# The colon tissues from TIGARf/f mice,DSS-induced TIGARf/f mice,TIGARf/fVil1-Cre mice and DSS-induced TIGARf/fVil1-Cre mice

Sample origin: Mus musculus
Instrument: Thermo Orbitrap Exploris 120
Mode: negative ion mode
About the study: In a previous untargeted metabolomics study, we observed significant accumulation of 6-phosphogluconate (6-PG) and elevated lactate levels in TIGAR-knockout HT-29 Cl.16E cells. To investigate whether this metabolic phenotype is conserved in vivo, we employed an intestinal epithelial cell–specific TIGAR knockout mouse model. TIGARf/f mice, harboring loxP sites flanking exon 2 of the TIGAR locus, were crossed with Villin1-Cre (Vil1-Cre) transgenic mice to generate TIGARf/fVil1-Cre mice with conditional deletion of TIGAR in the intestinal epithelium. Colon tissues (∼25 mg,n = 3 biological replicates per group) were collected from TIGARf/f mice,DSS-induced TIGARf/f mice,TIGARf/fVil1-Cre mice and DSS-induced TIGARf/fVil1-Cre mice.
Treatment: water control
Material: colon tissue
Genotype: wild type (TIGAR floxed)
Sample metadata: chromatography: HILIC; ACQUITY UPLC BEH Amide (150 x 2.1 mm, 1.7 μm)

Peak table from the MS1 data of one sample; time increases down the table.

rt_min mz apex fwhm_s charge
1.93 605.3388 1.2e5 7 1
1.93 351.2323 1.3e5 48 -
1.95 99.0087 2.2e5 2 -
1.95 786.5071 4.4e5 24 -
1.96 167.9795 6.2e5 3 -
1.96 119.9760 1.9e5 1 -
1.96 788.5204 1.6e5 21 -
1.96 409.1098 1.2e5 9 -
1.97 85.0295 3.7e5 5 -
1.97 99.0088 2.8e5 3 -
1.97 161.0455 1.7e5 4 -
1.97 207.0510 9.8e5 5 1
1.97 231.0968 3.3e5 11 -
1.97 262.9706 2.0e5 4 -
1.97 147.0299 6.9e5 5 -
1.97 183.0066 2.9e5 5 -
1.97 185.0036 1.2e5 5 -
1.98 263.9684 2.4e5 4 -
1.98 765.5268 1.4e5 18 -
1.98 122.9758 4.8e5 3 -
1.98 211.9194 1.2e5 43 -
1.99 763.5104 2.3e5 21 -
2.00 787.5105 2.2e5 20 -
2.00 398.9815 1.7e5 37 -
2.00 213.1496 1.4e5 8 -
2.01 383.9831 1.2e5 61 -
2.01 101.0244 2.4e5 4 -
2.02 121.9719 6.7e5 1 -
2.02 99.0087 1.2e5 3 -
2.02 649.3652 1.2e5 8 -
2.03 245.0568 1.9e5 6 -
2.03 119.9701 1.5e5 1 -
2.03 496.3835 1.2e5 47 -
2.04 762.5062 3.9e5 21 -
2.04 741.5282 3.1e5 31 -
2.04 764.5225 3.0e5 30 -
2.04 407.3275 1.2e5 43 -
2.05 420.2750 1.3e5 4 -
2.05 738.5078 2.6e5 27 -
2.05 790.5404 1.5e5 21 -
2.06 144.8664 1.8e5 58 -
2.07 740.5236 6.7e5 31 -
2.07 119.9704 3.0e5 3 -
2.07 163.8403 1.5e5 44 -
2.08 229.9299 2.4e5 41 -
2.08 215.1652 2.0e5 3 -
2.08 739.5117 1.3e5 15 -
2.10 99.0087 6.3e5 1 -
2.10 186.0077 1.2e5 56 -
2.11 185.0036 1.4e5 4 -
2.11 183.0066 4.5e5 4 -
2.11 89.0244 4.5e5 4 -
2.11 284.9527 1.2e5 3 -
2.12 99.0088 7.6e5 2 -
2.12 101.0244 5.7e5 4 -
2.12 263.9684 4.0e5 4 -
2.12 119.0350 1.8e5 3 -
2.12 229.0204 1.3e5 3 -
2.12 75.0088 5.0e5 4 -
2.12 85.0295 4.3e5 4 -
2.12 71.0139 3.3e5 4 -
2.12 262.9706 3.0e5 4 -
2.12 268.9645 2.0e5 3 -
2.12 712.4917 1.2e5 25 -
2.13 111.0088 4.7e5 4 -
2.13 83.0138 2.5e5 4 -
2.13 164.9863 2.4e5 3 -
2.13 189.0669 2.0e5 5 -
2.13 266.9155 3.1e5 16 -
2.13 165.8374 1.5e5 48 -
2.14 221.0819 4.0e5 7 -
2.14 174.9685 3.4e5 102 -
2.14 158.0611 4.9e5 15 -
2.14 190.8592 2.6e5 56 -
2.14 289.9313 1.5e5 10 -
2.14 432.8963 1.3e5 8 -
2.15 902.6930 1.2e5 12 1
2.16 301.8871 2.8e5 5 -
2.16 277.9653 2.6e5 10 -
2.16 81.9532 1.3e5 9 -
2.16 268.9107 1.3e5 15 -
2.16 240.9021 1.2e5 22 -
2.16 171.8853 5.8e5 49 -
2.16 217.8782 5.0e5 49 -
2.16 120.9755 4.8e5 10 -
2.16 296.0823 3.5e5 4 1
2.16 129.0558 3.3e5 14 -
2.16 89.9655 2.9e5 10 -
2.16 120.9731 2.5e5 9 -
2.16 177.9347 1.2e5 11 -
2.17 262.9414 6.3e5 9 -
2.17 201.9792 2.6e5 10 -
2.17 374.9085 1.4e5 12 -
2.17 356.1029 1.3e5 5 -
2.17 279.0293 3.2e5 6 -
2.17 283.9144 2.2e5 7 -
2.18 199.9876 2.3e5 18 -
2.18 197.9064 3.9e5 16 -
2.18 249.8920 3.0e5 21 -
2.18 280.9401 1.4e5 11 -
2.18 161.0356 1.3e5 14 -
2.18 247.8991 1.1e5 15 -
2.19 290.9543 1.1e5 4 -
2.19 173.8823 2.1e5 28 -
2.19 199.9018 1.5e5 16 -
2.19 242.9203 1.2e5 37 -
2.19 125.8925 1.2e5 23 -
2.20 308.9639 2.6e5 5 -
2.20 351.0116 1.9e5 5 -
2.20 168.9787 1.7e5 5 -
2.20 160.9114 1.6e5 80 -
2.20 286.9820 3.9e5 5 -
2.20 253.9854 3.6e5 4 -
2.20 309.9616 3.5e5 5 -
2.20 152.9114 2.1e5 19 -
2.20 288.9771 1.7e5 4 -
2.20 157.0870 1.6e5 6 -
2.21 275.9603 2.1e5 4 -
2.21 228.9554 1.3e5 5 -
2.21 226.9608 2.7e5 5 -
2.21 292.9758 2.7e5 4 -
2.21 112.0171 2.4e5 4 -
2.22 193.0230 9.8e5 5 1
2.22 253.0317 2.0e5 4 -
2.22 314.9577 1.5e5 4 -
2.22 289.9565 1.4e5 4 -
2.22 243.9121 1.2e5 10 -
2.22 195.9976 7.2e5 5 -
2.22 287.9796 3.5e5 5 -
2.22 227.9583 2.1e5 5 -
2.22 270.9644 1.9e5 5 -
2.22 292.9311 1.3e5 5 -
2.22 294.9726 1.5e5 4 -
2.22 245.9686 1.5e5 59 -
2.24 195.9334 1.4e5 31 -
2.25 192.8562 1.6e5 56 -
2.25 146.8634 1.3e5 49 -
2.26 240.9249 2.6e5 41 -
2.26 304.0940 4.3e5 34 -
2.26 144.0455 3.5e5 22 -
2.26 231.0639 2.9e5 8 -
2.27 149.0608 7.5e5 8 -
2.28 134.0473 4.9e5 12 -
2.28 118.0510 1.4e5 3 -
2.31 226.8694 2.1e5 27 -
2.31 745.5016 1.8e5 3 1
2.31 224.8711 3.9e5 28 -
2.31 198.8532 1.7e5 22 -
2.31 222.8742 4.1e5 28 -
2.32 241.8022 1.3e5 26 -
2.33 199.0613 1.6e5 5 -
2.34 197.8942 4.7e5 10 -
2.34 221.0818 2.3e5 5 -
2.34 216.9427 2.3e5 11 -
2.34 201.8897 2.2e5 9 -
2.34 127.9064 1.6e5 10 -
2.34 154.9962 1.6e5 9 -
2.34 268.9633 1.3e5 15 -
2.35 184.9815 4.5e5 10 -
2.35 222.9972 1.2e5 8 -
2.35 195.9863 1.4e5 8 -
2.36 85.0043 1.0e6 2 -
2.36 157.9707 8.6e5 12 -
2.36 324.1794 1.4e5 6 -
2.36 215.9448 1.4e5 11 -
2.36 192.8982 1.3e5 9 -
2.36 161.8675 1.4e5 10 -
2.36 264.1583 1.4e5 7 -
2.37 593.1301 5.8e5 4 1
2.37 219.9172 2.3e5 9 -
2.37 159.8705 1.3e5 11 -
2.37 221.9385 1.5e5 10 -
2.38 241.0830 6.1e5 6 1
2.38 125.9095 1.5e5 11 -
2.38 263.9414 1.2e5 13 -
2.38 199.8911 4.6e5 10 -
2.38 351.2172 2.5e5 3 -
2.38 230.9822 1.9e5 12 -
2.38 220.9144 1.7e5 12 -
2.38 257.9932 1.4e5 13 -
2.38 353.2325 1.3e5 4 -
2.40 201.8478 4.5e5 32 -
2.40 276.9363 3.3e5 54 -
2.40 280.9319 1.5e5 37 -
2.40 234.9258 1.3e5 46 -
2.40 226.9289 1.2e5 18 -
2.40 191.9838 3.9e5 95 -
2.40 191.0133 1.1e5 7 -
2.41 171.8343 1.2e5 24 -
2.41 890.5910 3.5e5 12 -
2.41 210.9310 1.2e5 1 -
2.42 158.9119 1.6e5 83 -
2.42 889.5782 1.2e5 11 -
2.42 824.5760 5.7e5 24 -
2.43 888.5762 2.1e5 10 -
2.44 892.6065 4.6e5 13 -
2.44 850.5950 2.7e5 18 -
2.44 891.5953 1.8e5 12 -
2.45 85.0043 9.5e5 2 -
2.46 317.9765 2.6e5 67 -
2.46 852.6124 2.5e5 11 -
2.46 894.6206 2.4e5 15 1
2.46 893.6106 2.5e5 12 -
2.46 870.5678 1.8e5 9 -
2.46 409.2737 1.5e5 10 -
2.47 346.1138 1.8e5 23 -
2.47 157.0870 1.6e5 11 -
2.47 168.0527 1.4e5 5 -
2.48 867.5485 2.7e5 7 -
2.48 328.1038 1.9e5 23 -
2.48 869.5634 2.9e5 15 -
2.48 447.1255 1.4e5 16 -
2.49 871.5790 4.2e5 15 -
2.49 290.0259 2.0e5 3 -
2.49 868.5552 1.6e5 11 -
2.49 862.5598 1.6e5 12 1
2.49 278.9904 1.3e5 6 -
2.49 202.8843 1.1e5 38 -
2.49 210.9352 7.5e5 4 -
2.49 268.0439 7.4e5 4 1
2.49 851.5941 5.9e5 12 -
2.49 162.9491 5.5e5 5 -
2.49 189.9237 5.0e5 1 -
2.49 849.5770 4.5e5 15 -
2.49 847.5603 4.5e5 7 -
2.49 184.9276 3.7e5 1 -
2.49 157.9532 3.6e5 2 -
2.49 191.9205 3.0e5 1 -
2.49 164.9460 3.0e5 3 -
2.49 200.9452 2.5e5 2 -
2.49 166.9449 1.9e5 12 -
2.49 93.0094 1.9e5 1 -
2.49 142.9297 1.6e5 6 -
2.49 205.0482 1.4e5 4 -
2.49 807.5654 1.2e5 14 -
2.50 265.0692 5.6e5 5 1
2.50 826.5952 3.4e5 20 -
2.50 263.0069 1.5e5 4 -
2.50 865.5793 8.6e5 12 -
2.50 153.9816 6.4e5 14 -
2.50 896.6361 1.4e5 15 -
2.50 305.0009 1.2e5 5 -
2.51 287.0513 5.8e5 5 -
2.51 281.0344 4.8e5 5 1
2.51 80.9652 3.1e5 12 -
2.51 300.0044 1.9e5 5 -
2.51 241.0249 1.7e5 5 -
2.51 389.1213 1.5e5 4 -
2.51 265.0568 1.4e5 5 -
2.51 947.5819 1.4e5 8 -
2.51 964.6274 1.5e5 4 -
2.51 410.1129 1.4e5 22 -
2.52 381.0087 3.1e5 63 1
2.52 363.0369 1.6e5 5 -
2.52 303.0252 1.6e5 5 -
2.52 369.0538 1.4e5 5 -
2.52 382.0905 1.5e5 14 -
2.53 409.1096 7.9e5 18 -
2.53 950.6093 3.5e5 12 1
2.53 316.9788 2.3e5 73 -
2.53 364.9770 2.1e5 4 -
2.53 278.9332 2.0e5 54 -
2.53 134.8947 3.0e5 3 -
2.53 946.5788 2.4e5 9 -
2.54 948.5929 2.7e5 11 1
2.54 920.5630 1.6e5 12 1
2.54 926.5575 1.2e5 13 -
2.54 938.5524 1.2e5 12 1
2.55 867.5947 9.1e5 16 -
2.55 922.5790 8.7e5 12 1
2.55 870.6189 6.8e5 21 -
2.55 998.5644 1.2e5 11 1
2.55 839.5631 5.8e5 12 -
2.55 1004.5814 1.5e5 7 1
2.55 855.5912 1.4e5 14 -
2.55 828.6092 1.3e5 6 1
2.57 256.9973 5.4e5 30 -
2.57 842.5409 1.5e5 13 -
2.57 925.5485 1.9e5 11 -
2.57 468.2599 2.7e5 8 1
2.58 445.1137 2.0e5 5 -
2.58 821.5450 2.3e5 8 -
2.59 827.5577 2.4e5 11 -
2.59 854.5875 2.0e5 12 -
2.59 423.2747 1.7e5 8 -
2.59 853.6131 1.6e5 24 -
2.59 490.2419 1.3e5 7 -
2.59 448.2701 4.1e5 7 1
2.59 487.2676 3.5e5 8 1
2.59 871.6258 3.0e5 13 -
2.59 841.5357 2.2e5 13 -
2.59 441.2404 1.5e5 8 -
2.60 873.5898 1.2e5 17 -
2.60 135.0444 1.6e5 1 -
2.61 239.0597 1.5e5 37 -
2.61 209.9375 1.3e5 18 -
2.61 179.9644 4.7e5 67 -
2.61 226.9525 3.5e5 69 -
2.61 181.9613 2.8e5 65 -
2.61 214.9633 1.3e5 47 -
2.62 898.5337 1.4e5 10 -
2.62 872.6329 1.3e5 21 -
2.62 816.5311 4.4e5 21 -
2.62 93.3981 2.5e5 13 -
2.62 381.9431 1.4e5 51 -
2.62 150.0231 1.3e5 4 -
2.62 93.5096 1.2e5 12 -
2.63 843.5487 9.5e5 17 1
2.63 789.5070 3.8e5 18 -
2.63 198.9766 1.8e5 59 -
2.63 826.5612 4.0e5 10 -
2.64 924.5936 5.5e5 12 -
2.64 827.5988 2.7e5 18 -
2.64 822.5609 1.2e5 17 -
2.64 845.5634 8.0e5 12 -
2.64 927.5656 1.3e5 11 -
2.64 836.5447 1.2e5 10 -
2.65 848.5772 2.2e5 28 -
2.65 925.6011 2.5e5 11 -
2.65 800.5800 1.5e5 8 -
2.65 815.5187 1.4e5 13 -
2.66 400.9553 1.2e5 50 -
2.66 825.5771 9.5e5 10 -
2.66 818.5413 4.0e5 19 -
2.66 93.6221 1.7e5 11 -
2.66 136.0485 1.4e5 7 -
2.66 828.5731 4.2e5 10 -
2.66 802.5960 1.9e5 12 -
2.66 91.0553 1.3e5 7 -
2.67 190.9859 2.5e5 100 -
2.67 293.0344 1.4e5 7 -
2.67 80.9168 7.7e5 3 -
2.67 214.7831 3.4e5 3 -
2.67 217.0482 3.2e5 7 -
2.67 212.7858 1.9e5 3 -
2.68 813.5459 2.7e5 10 -
2.68 241.8023 1.8e5 3 -
2.68 78.9189 6.6e5 3 -
2.68 216.7806 3.3e5 3 -
2.68 243.7998 1.4e5 4 -
2.69 243.9679 4.6e5 62 -
2.69 218.7783 1.4e5 4 -
2.69 427.2849 1.2e5 34 -
2.69 112.9856 6.6e5 83 -
2.69 772.5281 6.4e5 19 -
2.69 812.5447 4.9e5 10 -
2.69 846.5676 4.4e5 14 -
2.69 171.0564 3.2e5 36 -
2.69 829.5751 2.1e5 9 -
2.70 224.9576 2.3e5 69 -
2.70 807.5188 2.2e5 14 -
2.70 926.6081 2.1e5 18 -
2.70 783.5179 2.4e5 20 -
2.71 115.0401 1.3e5 10 -
2.71 294.9857 1.2e5 3 -
2.71 227.0674 4.2e5 4 -
2.71 183.9602 1.8e5 46 -
2.71 172.0404 1.4e5 22 -
2.72 241.9731 3.5e5 58 -
2.72 790.5118 2.8e5 10 -
2.72 830.5893 2.4e5 11 1
2.72 798.5507 1.4e5 9 -
2.73 410.3141 9.1e5 109 -
2.73 830.5318 2.2e5 17 1
2.73 819.5488 8.5e5 17 1
2.73 817.5337 4.0e5 16 -
2.73 800.5654 2.8e5 12 -
2.73 238.9480 2.3e5 47 -
2.73 288.9955 2.2e5 77 -
2.73 257.1395 1.4e5 31 -
2.73 852.6045 1.2e5 2 -
2.73 239.1289 1.2e5 25 -
2.73 784.5211 1.2e5 21 -
2.73 770.5127 1.2e5 13 -
2.74 743.5228 6.0e5 20 -
2.74 846.6197 5.9e5 19 -
2.74 774.5429 5.8e5 19 1
2.74 898.5800 5.0e5 9 -
2.74 896.5641 1.9e5 9 -
2.74 470.3233 3.4e5 36 -
2.74 228.1606 3.3e5 6 -
2.74 791.5195 2.7e5 12 -
2.74 442.2911 1.9e5 20 -
2.74 901.5512 1.5e5 10 -
2.74 785.5353 1.5e5 17 -
2.74 255.1237 1.4e5 31 -
2.74 797.5439 2.7e5 11 -
2.74 159.1027 1.3e5 9 -
2.74 90.9554 1.2e5 18 -
2.75 821.5646 5.8e5 18 1
2.75 767.5211 3.2e5 14 -
2.75 899.5832 2.8e5 10 -
2.75 832.5469 1.5e5 18 -
2.75 832.6056 1.2e5 17 -
2.75 799.5603 6.6e5 17 -
2.75 209.1547 5.6e5 47 -
2.75 765.5062 3.5e5 20 -
2.75 196.9797 2.8e5 60 -
2.75 803.5601 2.4e5 9 -
2.75 90.7314 1.9e5 10 -
